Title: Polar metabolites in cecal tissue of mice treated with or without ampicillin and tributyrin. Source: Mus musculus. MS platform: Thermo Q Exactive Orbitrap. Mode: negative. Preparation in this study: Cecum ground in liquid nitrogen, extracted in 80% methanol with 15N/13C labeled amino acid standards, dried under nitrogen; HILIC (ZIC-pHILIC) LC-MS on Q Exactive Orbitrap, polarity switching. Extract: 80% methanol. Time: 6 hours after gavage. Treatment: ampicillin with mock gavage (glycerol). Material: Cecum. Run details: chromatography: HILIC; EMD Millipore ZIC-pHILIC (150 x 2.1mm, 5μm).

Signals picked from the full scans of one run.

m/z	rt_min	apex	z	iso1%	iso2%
80.012	8.12	3.2e4	-	-	-
72.994	8.15	1.8e5	-	-	-
121.030	8.15	1.1e5	-	-	-
114.936	8.15	9.5e4	-	-	-
61.054	8.15	3.5e4	-	-	-
443.156	8.16	5.4e4	1	24	-
220.028	8.18	1.9e5	-	-	-
162.023	8.18	7.2e4	-	-	-
214.477	8.18	5.0e4	-	-	-
245.078	8.18	4.8e4	-	-	-
60.977	8.21	1.5e5	-	-	-
483.104	8.22	4.1e4	1	28	-
475.088	8.25	4.4e4	1	24	-
213.976	8.28	2.3e5	-	-	-
131.036	8.28	1.6e5	-	-	-
202.073	8.28	6.4e4	-	-	-
198.078	8.28	6.1e4	-	-	-
379.100	8.28	4.8e4	-	-	-
84.020	8.28	4.5e4	-	-	-
213.089	8.28	4.4e4	-	-	-
97.030	8.28	3.7e4	-	-	-
251.104	8.28	3.6e4	-	-	-
164.047	8.28	3.5e4	-	-	-
117.019	8.28	3.4e4	-	-	-
217.119	8.31	8.6e4	-	-	-
185.012	8.31	8.2e4	-	-	-
345.228	8.31	7.5e4	-	-	-
111.009	8.34	1.9e5	-	-	-
293.052	8.34	1.7e5	-	-	-
61.997	8.34	8.6e4	-	-	-
199.025	8.34	8.3e4	-	-	-
170.997	8.34	8.2e4	-	-	-
157.013	8.34	7.5e4	-	-	-
346.119	8.34	6.4e4	-	-	-
163.018	8.34	4.9e4	-	-	-
61.024	8.34	3.2e4	-	-	-
136.028	8.37	1.6e5	-	-	-
164.002	8.37	8.9e4	-	-	-
204.066	8.37	7.0e4	-	-	-
309.025	8.37	6.1e4	-	-	-
447.094	8.38	1.8e5	1	24	5
778.375	8.38	8.6e4	1	40	12
72.994	8.41	1.7e5	-	-	-
61.008	8.41	1.5e5	-	-	-
131.036	8.41	8.2e4	-	-	-
203.019	8.41	6.8e4	-	-	-
60.962	8.41	3.5e4	-	-	-
614.208	8.41	3.7e4	1	36	-
295.609	8.44	1.8e5	2	41	-
294.993	8.44	1.0e5	-	-	-
371.098	8.44	4.3e4	-	-	-
592.226	8.44	2.6e5	1	33	7
637.142	8.44	1.5e5	1	32	7
483.237	8.44	4.7e4	-	-	-
239.077	8.47	1.8e5	1	10	-
193.072	8.47	1.2e5	-	-	-
114.936	8.47	8.4e4	-	-	-
201.088	8.47	3.9e4	-	-	-
91.030	8.50	1.7e5	-	-	-
133.052	8.50	1.2e5	-	-	-
131.036	8.50	8.8e4	-	-	-
93.009	8.50	6.8e4	-	-	-
149.047	8.50	5.0e4	-	-	-
189.078	8.50	4.3e4	-	-	-
60.978	8.53	1.5e5	-	-	-
66.010	8.53	1.4e5	-	-	-
159.067	8.53	1.0e5	-	-	-
296.100	8.53	7.4e4	-	-	-
106.981	8.53	3.9e4	-	-	-
115.015	8.53	3.4e4	-	-	-
669.306	8.54	8.2e4	2	69	-
646.303	8.54	4.8e4	2	62	-
651.157	8.57	7.1e4	1	34	8
71.014	8.60	3.0e5	-	-	-
111.009	8.60	2.2e5	-	-	-
126.031	8.60	1.0e5	-	-	-
190.051	8.60	6.3e4	-	-	-
179.035	8.60	3.6e4	-	-	-
60.978	8.63	1.0e5	-	-	-
217.033	8.63	5.2e4	-	-	-
61.024	8.63	3.3e4	-	-	-
60.962	8.63	3.3e4	-	-	-
497.240	8.64	3.8e4	1	31	-
72.995	8.66	1.4e5	-	-	-
94.993	8.66	3.8e4	-	-	-
91.030	8.69	9.6e4	-	-	-
56.996	8.73	6.3e4	-	-	-
296.617	8.76	1.1e5	-	-	-
100.986	8.76	5.4e4	-	-	-
459.094	8.76	2.2e5	1	25	5
528.264	8.76	9.6e4	1	32	4
815.399	8.76	3.4e4	-	-	-
677.303	8.80	2.6e5	2	71	-
61.008	8.82	1.4e5	-	-	-
114.936	8.82	6.4e4	-	-	-
654.301	8.83	1.4e5	2	75	-
814.897	8.83	4.0e4	1	51	-
66.010	8.85	1.8e5	-	-	-
69.009	8.85	7.8e4	-	-	-
81.046	8.85	6.3e4	-	-	-
187.061	8.85	4.8e4	-	-	-
226.083	8.85	4.4e4	-	-	-
173.083	8.85	4.3e4	-	-	-
93.009	8.85	3.7e4	-	-	-
72.995	8.89	1.4e5	-	-	-
160.061	8.89	1.2e5	-	-	-
184.061	8.89	5.9e4	-	-	-
61.024	8.89	3.2e4	-	-	-
111.009	8.92	2.1e5	-	-	-
114.936	8.92	8.1e4	-	-	-
345.228	8.92	7.7e4	1	23	-
122.025	8.92	7.3e4	-	-	-
432.181	8.92	5.1e4	-	-	-
173.046	8.92	4.6e4	-	-	-
117.056	8.92	4.2e4	-	-	-
202.029	8.92	3.9e4	-	-	-
209.067	8.95	3.8e4	-	-	-
91.030	8.98	1.8e5	-	-	-
188.056	8.98	1.4e5	-	-	-
122.036	8.98	8.9e4	-	-	-
159.068	8.98	8.9e4	-	-	-
69.009	8.98	5.4e4	-	-	-
456.181	8.99	9.3e4	1	23	-
171.068	9.01	1.2e5	-	-	-
131.036	9.01	1.1e5	-	-	-
108.020	9.01	1.1e5	-	-	-
90.010	9.01	9.9e4	-	-	-
198.078	9.01	4.2e4	-	-	-
202.073	9.01	3.5e4	-	-	-
101.024	9.05	2.5e5	-	-	-
132.012	9.05	1.0e5	-	-	-
226.996	9.05	7.8e4	-	-	-
61.008	9.05	5.5e4	-	-	-
607.131	9.05	9.1e4	1	31	7
602.312	9.05	3.2e4	-	-	-
505.099	9.08	4.5e4	1	24	-
111.009	9.11	2.2e5	-	-	-
57.034	9.11	1.5e5	-	-	-
61.008	9.11	1.3e5	-	-	-
91.030	9.11	1.2e5	-	-	-
163.040	9.11	4.6e4	-	-	-
219.087	9.11	4.4e4	-	-	-
160.098	9.11	4.4e4	-	-	-
59.014	9.14	2.5e5	-	-	-
130.051	9.14	2.5e5	-	-	-
169.098	9.14	2.3e5	-	-	-
170.021	9.14	2.2e5	-	-	-
188.093	9.14	1.3e5	-	-	-
114.936	9.14	7.3e4	-	-	-
147.045	9.14	7.2e4	-	-	-
226.039	9.14	5.7e4	-	-	-
92.026	9.17	2.9e5	-	-	-
65.014	9.17	2.3e5	-	-	-
68.014	9.17	2.1e5	-	-	-
66.010	9.17	2.0e5	-	-	-
121.052	9.17	2.0e5	-	-	-
65.998	9.17	2.0e5	-	-	-
82.030	9.17	1.9e5	-	-	-
134.036	9.17	1.8e5	-	-	-
120.057	9.17	1.6e5	-	-	-
131.036	9.17	1.6e5	-	-	-
72.995	9.17	1.5e5	-	-	-
159.068	9.17	1.5e5	-	-	-
133.052	9.17	1.4e5	-	-	-
108.020	9.17	1.3e5	-	-	-
118.041	9.17	1.3e5	-	-	-
136.052	9.17	1.3e5	-	-	-
130.041	9.17	1.2e5	-	-	-
157.052	9.17	1.1e5	-	-	-
186.078	9.17	9.6e4	-	-	-
173.096	9.17	8.8e4	-	-	-
103.999	9.17	8.7e4	-	-	-
134.072	9.17	7.5e4	-	-	-
69.009	9.17	7.2e4	-	-	-
93.009	9.17	7.1e4	-	-	-
173.083	9.17	7.1e4	-	-	-
189.078	9.17	6.4e4	-	-	-
97.041	9.17	6.3e4	-	-	-
198.078	9.17	6.2e4	-	-	-
149.046	9.17	5.5e4	-	-	-
121.041	9.17	5.5e4	-	-	-
172.062	9.17	5.4e4	-	-	-
144.057	9.17	5.1e4	-	-	-
146.072	9.17	5.0e4	-	-	-
94.005	9.17	5.0e4	-	-	-
113.036	9.17	5.0e4	-	-	-
112.988	9.17	5.0e4	-	-	-
67.030	9.17	4.8e4	-	-	-
177.078	9.17	4.7e4	-	-	-
135.068	9.17	4.5e4	-	-	-
150.031	9.17	4.4e4	-	-	-
133.041	9.17	4.4e4	-	-	-
213.089	9.17	4.4e4	-	-	-
84.020	9.17	4.0e4	-	-	-
162.067	9.17	3.9e4	-	-	-
104.026	9.17	3.8e4	-	-	-
152.046	9.17	3.8e4	-	-	-
170.082	9.17	3.7e4	-	-	-
225.088	9.17	3.7e4	-	-	-
85.004	9.17	3.7e4	-	-	-
